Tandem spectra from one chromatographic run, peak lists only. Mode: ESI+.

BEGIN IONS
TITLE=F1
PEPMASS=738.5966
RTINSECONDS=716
335.217 21
365.213 11
365.239 15
366.224 14
367.242 84
368.235 26
369.253 11
605.542 14
670.607 100
671.617 38
672.543 18
672.620 80
673.620 33
703.564 15
735.469 19
735.588 66
736.593 59
738.604 13
END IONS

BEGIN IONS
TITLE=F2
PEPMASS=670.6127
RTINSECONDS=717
175.144 3
248.139 4
252.284 3
264.259 4
300.263 3
318.290 4
390.317 4
390.346 5
417.344 3
534.000 3
605.546 23
606.550 6
627.503 3
628.595 4
667.576 3
668.424 3
668.549 13
670.610 100
END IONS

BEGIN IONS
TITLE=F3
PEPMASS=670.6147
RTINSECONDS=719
109.097 4
175.145 8
252.251 4
264.236 5
264.274 6
265.264 7
282.273 8
300.211 4
300.287 9
390.322 5
605.541 17
642.595 4
652.581 4
652.633 4
667.576 5
668.573 10
668.656 5
670.610 100
END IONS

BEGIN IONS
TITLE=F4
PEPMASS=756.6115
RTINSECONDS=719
385.234 9
386.228 5
389.221 9
684.565 5
684.630 13
685.625 21
686.625 11
688.487 5
688.618 100
689.446 6
689.623 38
690.461 5
690.631 46
691.644 11
752.578 4
753.471 5
753.552 6
754.592 7
END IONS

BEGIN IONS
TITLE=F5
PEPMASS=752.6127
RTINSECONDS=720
349.099 4
349.203 6
369.343 6
381.226 4
381.260 7
382.224 5
385.227 6
684.513 7
684.620 100
685.481 8
685.628 55
686.639 11
688.482 4
688.614 52
689.626 7
749.517 7
749.600 14
750.598 14
END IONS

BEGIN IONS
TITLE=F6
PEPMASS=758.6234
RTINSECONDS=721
243.207 4
325.201 4
389.259 4
393.223 5
393.259 12
395.242 4
688.430 6
688.526 12
688.618 100
689.621 55
690.642 53
691.575 8
691.633 26
692.652 10
710.581 4
755.575 6
755.639 7
756.523 5
END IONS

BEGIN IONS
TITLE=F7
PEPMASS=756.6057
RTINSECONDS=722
303.221 4
322.280 4
385.232 4
387.229 5
391.227 5
684.589 11
684.629 11
685.628 31
686.633 13
688.433 6
688.615 100
689.622 52
690.633 62
691.523 6
691.622 11
753.611 6
754.593 7
754.645 5
END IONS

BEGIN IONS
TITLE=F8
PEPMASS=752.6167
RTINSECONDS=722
317.208 6
381.185 4
381.265 5
383.225 6
384.245 4
385.234 5
684.616 100
685.564 13
685.625 53
686.621 16
687.644 5
688.502 8
688.621 56
749.544 8
749.625 13
750.530 5
750.568 6
750.629 6
END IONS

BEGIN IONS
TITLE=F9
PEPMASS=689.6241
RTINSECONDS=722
133.097 12
148.118 8
184.035 11
184.072 65
257.229 12
261.223 7
322.198 12
369.354 18
370.337 8
619.521 9
685.623 11
686.404 7
686.446 12
686.537 17
686.621 31
687.379 10
687.602 29
689.620 100
END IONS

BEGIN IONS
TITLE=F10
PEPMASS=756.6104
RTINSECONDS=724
385.237 8
387.216 7
684.626 14
685.526 4
685.638 25
686.639 16
688.462 12
688.624 100
689.483 5
689.621 44
690.509 9
690.634 61
691.637 16
692.636 6
753.614 3
754.555 3
754.631 11
754.740 5
END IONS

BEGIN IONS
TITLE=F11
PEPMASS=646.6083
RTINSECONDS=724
247.249 5
252.260 12
253.271 7
264.266 100
265.272 9
266.283 8
278.130 5
282.278 14
284.290 8
368.256 5
452.374 5
463.355 5
630.618 5
631.591 5
632.621 6
644.436 5
644.599 42
646.615 70
END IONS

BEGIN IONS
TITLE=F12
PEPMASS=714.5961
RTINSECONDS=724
317.181 9
317.210 28
348.183 8
349.196 10
528.471 15
529.472 9
578.090 13
644.572 25
645.539 11
645.600 20
646.608 100
647.507 8
647.614 49
648.608 11
652.457 9
682.597 11
712.537 10
714.605 18
END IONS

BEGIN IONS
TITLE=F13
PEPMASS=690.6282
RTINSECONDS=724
147.118 9
175.148 8
184.070 38
189.160 11
248.245 12
304.190 8
322.198 16
323.202 10
324.187 7
369.345 39
370.353 7
686.635 7
687.450 7
687.535 10
687.577 9
688.414 8
688.614 100
690.620 68
END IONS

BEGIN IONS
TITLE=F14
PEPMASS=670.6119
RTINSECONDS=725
123.109 4
147.112 6
185.136 3
226.949 4
252.247 3
264.265 12
265.246 5
282.272 7
293.208 3
300.298 7
362.301 11
605.554 8
651.628 6
668.557 18
670.611 100
END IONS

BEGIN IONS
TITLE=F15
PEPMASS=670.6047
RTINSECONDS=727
121.096 5
134.994 4
158.940 6
158.958 4
184.069 5
236.232 4
264.268 17
265.256 5
282.283 8
283.277 4
300.285 4
301.198 6
301.301 4
362.308 5
605.559 5
668.492 7
668.563 24
670.610 100
END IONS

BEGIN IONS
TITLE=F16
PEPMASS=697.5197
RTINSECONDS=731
146.977 39
184.072 25
226.949 17
264.269 8
333.155 6
333.205 42
475.470 7
514.461 100
515.461 47
516.470 27
517.456 9
517.488 6
638.329 7
638.452 48
639.461 15
640.406 9
640.461 19
641.463 8
END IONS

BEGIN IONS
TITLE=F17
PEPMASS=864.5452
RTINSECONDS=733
146.977 28
158.963 12
226.949 38
542.389 10
542.489 87
543.493 44
582.270 10
584.236 10
584.299 31
585.300 16
666.388 15
666.487 76
667.487 61
668.488 13
725.554 83
726.560 41
727.569 18
864.538 100
END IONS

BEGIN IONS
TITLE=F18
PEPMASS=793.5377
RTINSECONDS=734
146.977 17
158.959 3
200.950 3
226.948 8
430.901 2
520.504 4
542.486 88
543.488 28
544.500 6
666.479 100
667.482 36
668.476 9
725.550 70
726.554 30
727.563 7
END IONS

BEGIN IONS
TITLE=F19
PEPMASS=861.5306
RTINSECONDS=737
146.978 14
184.071 6
226.944 7
362.925 3
502.497 3
520.503 4
542.374 6
542.489 82
543.492 33
544.505 4
666.478 100
667.485 35
668.488 9
725.351 3
725.410 4
725.554 92
726.559 36
727.557 13
END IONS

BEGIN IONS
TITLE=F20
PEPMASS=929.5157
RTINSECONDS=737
146.978 6
226.947 7
542.390 3
542.487 33
543.433 4
543.489 10
666.308 3
666.487 66
666.565 2
667.388 5
667.481 20
668.497 6
669.497 2
725.554 100
726.555 44
727.553 14
728.554 2
864.544 2
END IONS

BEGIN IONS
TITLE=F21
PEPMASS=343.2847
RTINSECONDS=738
104.104 4
124.996 11
184.069 100
186.079 5
250.252 3
256.269 4
264.267 56
265.262 11
314.013 3
END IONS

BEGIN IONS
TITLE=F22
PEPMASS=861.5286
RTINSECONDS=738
146.977 14
184.072 9
226.949 4
313.958 3
520.511 4
542.488 67
543.409 4
543.487 24
544.492 6
584.290 3
666.288 4
666.480 100
667.375 3
667.487 31
668.493 10
725.556 96
726.562 49
727.567 12
END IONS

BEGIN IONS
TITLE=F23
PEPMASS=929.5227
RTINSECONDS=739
146.968 7
184.071 4
208.205 4
226.949 15
264.273 4
542.492 35
543.461 6
543.493 7
666.405 12
666.482 60
667.335 4
667.489 38
668.489 6
725.419 8
725.552 100
726.477 8
726.561 42
727.556 14
END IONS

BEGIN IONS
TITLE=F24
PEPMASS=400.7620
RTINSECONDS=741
104.100 2
124.993 3
133.968 3
184.070 100
185.074 7
186.074 2
214.937 4
222.041 2
226.035 2
237.992 2
238.069 2
256.001 29
258.002 3
264.264 10
265.267 2
273.018 2
274.010 11
293.147 3
END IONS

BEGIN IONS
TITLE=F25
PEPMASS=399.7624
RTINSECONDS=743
104.103 3
124.996 5
133.970 3
135.114 3
184.070 100
185.073 7
214.937 9
229.986 3
237.988 4
256.001 53
257.000 3
258.002 3
262.253 3
264.268 22
265.266 4
274.012 24
370.239 3
379.250 5
END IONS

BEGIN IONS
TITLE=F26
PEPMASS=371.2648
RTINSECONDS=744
104.096 12
109.099 7
162.945 14
184.064 28
190.957 11
198.964 19
216.976 100
217.978 7
234.984 8
240.031 7
243.211 8
248.147 9
257.997 10
258.038 54
264.266 71
265.269 11
274.251 12
276.044 7
END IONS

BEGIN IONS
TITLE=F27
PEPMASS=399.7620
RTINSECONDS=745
104.098 6
133.967 8
151.977 5
184.070 100
214.939 17
237.991 11
254.003 6
256.000 84
257.004 6
258.002 5
264.265 26
265.271 8
274.011 37
297.027 7
328.191 7
370.241 7
379.247 8
388.253 5
END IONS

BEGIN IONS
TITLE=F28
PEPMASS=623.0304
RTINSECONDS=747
289.945 8
329.959 5
331.953 10
351.961 8
353.954 6
393.965 24
413.975 15
415.972 14
455.988 17
457.991 6
475.995 20
477.989 50
478.987 5
539.876 5
540.006 100
541.012 15
558.017 32
623.031 85
END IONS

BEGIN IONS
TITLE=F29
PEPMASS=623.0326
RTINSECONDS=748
289.938 8
290.927 6
311.947 8
331.952 13
351.961 12
353.957 6
393.970 24
413.974 16
415.972 16
455.988 21
457.982 10
475.993 20
477.988 40
478.995 6
540.005 100
541.009 13
558.014 34
623.032 96
END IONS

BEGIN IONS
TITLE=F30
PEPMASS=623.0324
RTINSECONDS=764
289.941 8
290.927 6
331.954 14
351.962 7
353.956 6
391.977 5
393.969 27
395.964 6
413.975 12
415.970 11
455.985 22
457.982 7
475.993 23
477.988 37
540.005 100
541.010 13
558.017 35
623.033 93
END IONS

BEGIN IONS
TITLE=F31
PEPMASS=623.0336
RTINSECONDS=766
287.947 5
289.944 6
329.956 7
331.953 16
351.959 12
353.953 6
393.970 24
395.963 6
413.978 17
415.970 14
455.987 26
457.982 8
475.995 22
477.990 38
540.006 100
541.013 13
558.016 30
623.032 85
END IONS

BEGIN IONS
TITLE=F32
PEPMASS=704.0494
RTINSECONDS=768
184.070 63
185.077 4
643.835 2
644.012 100
645.011 12
646.008 4
END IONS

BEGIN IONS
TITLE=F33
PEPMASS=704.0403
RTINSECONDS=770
104.099 4
116.957 4
184.070 100
185.073 7
223.058 5
622.011 5
643.893 11
644.011 80
645.023 17
END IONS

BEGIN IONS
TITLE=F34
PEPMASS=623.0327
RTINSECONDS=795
289.940 7
290.928 6
331.953 12
351.957 12
353.952 6
391.975 5
393.971 28
413.976 14
415.971 13
455.984 20
457.985 8
475.995 22
477.988 42
478.988 6
540.007 100
541.008 13
558.017 35
623.032 86
END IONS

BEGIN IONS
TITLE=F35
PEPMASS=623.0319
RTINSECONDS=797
287.947 5
289.943 9
311.945 6
331.950 12
351.959 9
353.949 5
393.969 25
395.964 5
413.975 18
415.970 14
455.986 21
457.981 10
475.991 23
477.989 41
540.005 100
541.011 9
558.015 41
623.031 90
END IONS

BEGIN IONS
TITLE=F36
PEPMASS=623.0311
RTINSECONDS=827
269.934 5
287.945 5
289.940 7
331.952 14
351.957 9
353.955 6
393.971 24
413.974 16
415.973 15
455.986 27
457.983 6
475.991 25
477.988 38
478.986 7
540.007 100
541.013 14
558.015 37
623.033 91
END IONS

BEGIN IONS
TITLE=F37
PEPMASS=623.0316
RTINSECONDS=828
287.948 6
289.943 6
290.929 6
331.953 12
351.958 10
373.966 7
393.970 26
395.966 6
413.976 16
415.973 14
455.988 24
457.984 8
475.991 28
477.989 43
540.005 100
541.008 12
558.016 35
623.034 96
END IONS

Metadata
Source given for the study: animalia
MS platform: maXis
Preparation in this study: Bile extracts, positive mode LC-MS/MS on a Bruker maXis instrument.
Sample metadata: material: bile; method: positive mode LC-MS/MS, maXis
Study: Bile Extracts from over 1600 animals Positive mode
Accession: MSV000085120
